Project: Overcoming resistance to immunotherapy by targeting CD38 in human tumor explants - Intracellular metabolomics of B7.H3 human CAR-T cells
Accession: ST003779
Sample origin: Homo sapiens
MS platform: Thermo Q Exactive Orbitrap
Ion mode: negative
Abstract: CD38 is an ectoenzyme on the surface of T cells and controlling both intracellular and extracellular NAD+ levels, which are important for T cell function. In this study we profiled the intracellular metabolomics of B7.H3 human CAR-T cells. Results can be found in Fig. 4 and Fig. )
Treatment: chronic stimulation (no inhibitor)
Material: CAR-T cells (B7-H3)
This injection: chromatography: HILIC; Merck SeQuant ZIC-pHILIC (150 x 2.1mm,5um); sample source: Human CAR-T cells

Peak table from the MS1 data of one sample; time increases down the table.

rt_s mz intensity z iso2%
3 145.052 1.9e6 - -
3 131.036 1.8e6 - -
3 136.051 1.6e6 - -
3 122.036 1.6e6 - -
3 163.062 1.5e6 - -
3 134.036 1.4e6 - -
3 82.041 1.4e6 - -
3 232.924 1.4e6 - -
3 83.025 1.4e6 - -
3 124.051 1.0e6 - -
3 91.030 9.6e5 - -
3 111.020 9.2e5 - -
3 108.020 9.1e5 - -
3 120.056 8.1e5 - -
3 133.052 7.7e5 - -
3 147.067 7.6e5 - -
3 157.052 7.4e5 - -
3 92.025 7.2e5 - -
3 110.036 7.0e5 - -
3 97.040 6.8e5 - -
3 171.067 6.5e5 - -
3 118.041 6.5e5 - -
3 90.010 6.5e5 - -
3 113.035 6.4e5 - -
3 98.025 6.2e5 - -
3 159.067 5.9e5 - -
3 137.035 5.8e5 - -
3 123.056 5.4e5 - -
3 99.020 5.2e5 - -
3 166.062 4.7e5 - -
3 121.041 4.6e5 - -
3 108.056 4.0e5 - -
3 172.063 3.7e5 - -
3 310.902 3.6e5 - -
3 96.009 3.4e5 - -
3 123.020 3.4e5 - -
3 114.019 3.1e5 - -
3 93.009 3.0e5 - -
3 85.999 3.0e5 - -
3 292.891 2.7e5 - -
3 112.015 2.5e5 - -
3 112.040 2.4e5 - -
3 100.004 2.2e5 - -
3 174.954 2.2e5 - -
3 112.004 2.1e5 - -
3 201.078 2.1e5 - -
3 147.031 2.0e5 - -
3 115.051 2.0e5 - -
3 233.924 1.9e5 - -
3 148.062 1.9e5 - -
11 132.056 7.0e5 - -
11 145.052 4.6e5 - -
11 121.052 4.1e5 - -
11 171.067 4.0e5 - -
11 163.062 3.8e5 - -
11 148.051 3.2e5 - -
11 175.062 2.3e5 - -
11 130.041 1.9e5 - -
11 159.067 1.9e5 - -
24 109.041 1.6e6 1 -
24 145.052 1.4e6 - -
24 121.052 1.4e6 - -
24 122.036 1.3e6 - -
24 148.052 1.3e6 - -
24 132.057 1.2e6 - -
24 163.062 1.1e6 - -
24 136.051 1.0e6 - -
24 134.036 9.8e5 - -
24 131.036 9.0e5 - -
24 175.062 7.2e5 - -
24 118.041 6.8e5 - -
24 171.067 6.3e5 - -
24 157.052 5.9e5 - -
24 133.052 5.8e5 - -
24 111.020 5.6e5 - -
24 120.057 5.5e5 - -
24 125.035 5.5e5 - -
24 179.057 5.5e5 - -
24 137.035 5.2e5 - -
24 147.067 5.2e5 - -
24 124.051 5.2e5 - -
24 150.067 5.1e5 - -
24 159.067 4.9e5 - -
24 161.047 4.8e5 - -
24 119.025 4.7e5 - -
24 152.046 4.5e5 - -
24 149.047 4.3e5 - -
24 108.020 4.3e5 - -
24 162.067 4.2e5 - -
24 166.062 4.1e5 - -
24 150.031 4.0e5 - -
24 107.025 4.0e5 - -
24 189.078 3.9e5 - -
24 95.025 3.9e5 - -
24 177.078 3.8e5 - -
24 164.046 3.7e5 - -
24 130.041 3.7e5 - -
24 113.035 3.6e5 - -
24 191.057 3.5e5 - -
24 110.036 3.5e5 - -
